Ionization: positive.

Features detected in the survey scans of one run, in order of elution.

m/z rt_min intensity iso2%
136.030 15.56 1.4e1 -
530.468 15.56 1.0e1 -
594.608 15.57 4.2e1 -
602.570 15.57 2.7e1 -
651.663 15.57 2.1e1 -
518.476 15.57 1.6e1 -
704.708 15.57 1.5e1 -
186.984 15.58 4.0e1 -
622.630 15.58 3.6e1 -
674.677 15.58 3.0e1 -
648.651 15.58 2.9e1 -
574.536 15.58 2.6e1 -
102.135 15.58 2.2e1 -
555.583 15.58 2.2e1 -
652.682 15.58 2.2e1 -
619.606 15.58 1.8e1 -
637.316 15.58 1.0e1 -
497.511 15.58 9.1e0 -
223.994 15.59 5.2e1 -
284.924 15.59 3.3e1 -
145.956 15.59 2.8e1 -
676.678 15.59 2.3e1 -
590.568 15.59 4.9e1 -
636.656 15.59 4.2e1 -
658.636 15.59 3.3e1 -
507.273 15.59 3.3e1 -
520.491 15.59 3.3e1 -
664.682 15.59 3.1e1 -
565.564 15.59 2.6e1 -
539.557 15.59 2.2e1 -
103.963 15.59 1.6e1 -
113.971 15.59 1.3e1 -
540.549 15.60 4.3e1 -
604.592 15.60 3.8e1 -
496.498 15.60 3.1e1 -
241.895 15.60 1.6e1 -
100.961 15.60 1.2e1 -
580.592 15.61 5.6e1 -
522.506 15.61 4.4e1 -
142.995 15.61 2.7e1 -
165.999 15.61 2.3e1 -
527.546 15.61 1.8e1 -
545.487 15.61 1.1e1 -
624.653 15.62 3.8e1 -
510.523 15.62 3.0e1 -
621.624 15.62 2.9e1 -
605.589 15.62 2.7e1 -
635.646 15.62 2.1e1 -
182.199 15.62 2.0e1 -
518.494 15.62 1.9e1 -
470.474 15.62 1.8e1 -
698.667 15.62 1.7e1 -
504.477 15.62 1.2e1 -
606.613 15.63 4.3e1 -
634.627 15.63 4.0e1 -
582.601 15.63 3.7e1 -
588.550 15.63 3.5e1 -
535.501 15.63 1.9e1 -
712.671 15.63 1.9e1 -
675.667 15.63 1.5e1 -
114.019 15.63 1.4e1 -
550.544 15.64 5.6e1 -
544.491 15.64 1.5e1 -
608.618 15.64 3.9e1 -
568.593 15.64 3.7e1 -
662.660 15.64 3.1e1 -
577.555 15.64 3.1e1 -
595.597 15.64 2.7e1 -
512.529 15.64 2.6e1 -
661.642 15.64 2.4e1 -
586.548 15.64 2.3e1 -
468.458 15.64 1.3e1 -
616.583 15.65 3.5e1 -
145.964 15.65 3.2e1 -
567.561 15.65 2.5e1 -
581.588 15.65 2.4e1 -
339.352 15.66 4.9e1 -
587.539 15.66 1.7e1 -
601.554 15.66 1.7e1 -
699.617 15.66 1.1e1 -
599.569 15.66 1.0e1 -
215.135 15.66 9.1e0 -
536.528 15.67 4.9e1 -
553.565 15.67 3.1e1 -
660.646 15.67 2.7e1 -
484.500 15.67 2.6e1 -
535.512 15.67 2.3e1 -
607.604 15.67 2.3e1 -
511.500 15.67 1.9e1 -
604.585 15.68 4.3e1 -
510.511 15.68 3.4e1 -
284.919 15.68 2.3e1 -
590.579 15.69 5.3e1 -
632.624 15.69 4.6e1 -
534.511 15.69 3.9e1 -
650.670 15.69 2.9e1 -
649.628 15.69 2.6e1 -
690.688 15.69 2.1e1 -
617.592 15.70 2.3e1 -
642.607 15.70 2.2e1 -
637.646 15.70 2.1e1 -
499.503 15.70 1.1e1 -
606.600 15.70 5.2e1 -
536.516 15.70 4.9e1 -
588.562 15.70 4.3e1 -
548.528 15.70 4.1e1 -
365.284 15.70 3.0e1 -
498.514 15.70 2.6e1 -
114.016 15.70 1.3e1 -
700.669 15.70 1.2e1 -
758.492 15.71 4.8e1 -
223.999 15.71 4.7e1 -
596.619 15.71 3.4e1 -
764.447 15.71 3.0e1 -
652.674 15.71 2.3e1 -
537.530 15.71 2.1e1 -
110.019 15.71 1.5e1 -
285.911 15.71 1.0e1 -
481.462 15.71 9.1e0 -
648.657 15.72 4.5e1 -
636.638 15.72 3.9e1 -
102.134 15.72 2.9e1 -
763.455 15.73 5.1e1 -
524.527 15.74 4.5e1 -
508.493 15.74 3.0e1 -
634.638 15.75 4.3e1 -
630.600 15.75 3.8e1 -
660.666 15.75 3.7e1 -
558.518 15.75 2.0e1 -
555.584 15.75 1.8e1 -
156.999 15.75 9.1e0 -
538.542 15.75 5.8e1 -
566.578 15.75 5.8e1 -
618.601 15.75 5.5e1 -
576.554 15.75 5.3e1 -
548.512 15.75 4.3e1 -
522.502 15.75 3.7e1 -
560.529 15.75 3.2e1 -
586.535 15.75 2.7e1 -
589.556 15.75 2.5e1 -
525.529 15.75 2.5e1 -
103.962 15.75 2.2e1 -
365.114 15.75 1.1e1 -
354.203 15.76 5.7e1 -
622.638 15.76 5.3e1 -
594.606 15.76 5.1e1 -
610.625 15.76 5.0e1 -
636.653 15.76 4.2e1 -
565.552 15.76 3.8e1 -
593.580 15.76 3.1e1 -
629.580 15.76 1.9e1 -
655.605 15.76 1.3e1 -
105.958 15.76 1.3e1 -
313.926 15.76 1.0e1 -
719.734 15.76 9.5e0 -
562.539 15.77 5.8e1 -
630.609 15.77 3.9e1 -
646.632 15.77 3.8e1 -
596.613 15.77 3.7e1 -
526.546 15.77 3.3e1 -
927.240 15.77 2.7e1 -
393.231 15.77 2.6e1 -
556.579 15.77 2.2e1 -
149.032 15.77 1.1e1 -
182.968 15.78 5.1e1 -
574.541 15.78 4.6e1 -
524.521 15.78 4.3e1 -
595.621 15.78 2.6e1 -
677.684 15.78 1.8e1 -
497.489 15.78 1.5e1 -
699.655 15.78 1.4e1 -
714.668 15.78 1.1e1 -
613.532 15.78 9.7e0 -
540.559 15.79 5.6e1 -
591.577 15.79 3.3e1 -
496.502 15.79 2.8e1 -
928.255 15.79 2.0e1 -
513.523 15.79 1.9e1 -
702.715 15.79 1.3e1 -
519.492 15.79 1.2e1 -
580.580 15.80 5.3e1 -
634.645 15.80 4.0e1 -
586.527 15.80 2.6e1 -
535.497 15.80 1.3e1 -
732.742 15.80 1.2e1 -
516.482 15.80 1.0e1 -
652.675 15.81 3.3e1 -
665.679 15.81 2.3e1 -
690.686 15.81 2.2e1 -
102.129 15.81 2.2e1 -
637.655 15.81 2.2e1 -
716.703 15.81 2.0e1 -
533.498 15.81 1.6e1 -
695.636 15.81 1.4e1 -
576.560 15.81 5.3e1 -
582.596 15.81 4.9e1 -
605.584 15.81 3.3e1 -
508.488 15.81 3.2e1 -
617.583 15.81 3.1e1 -
567.581 15.81 3.1e1 -
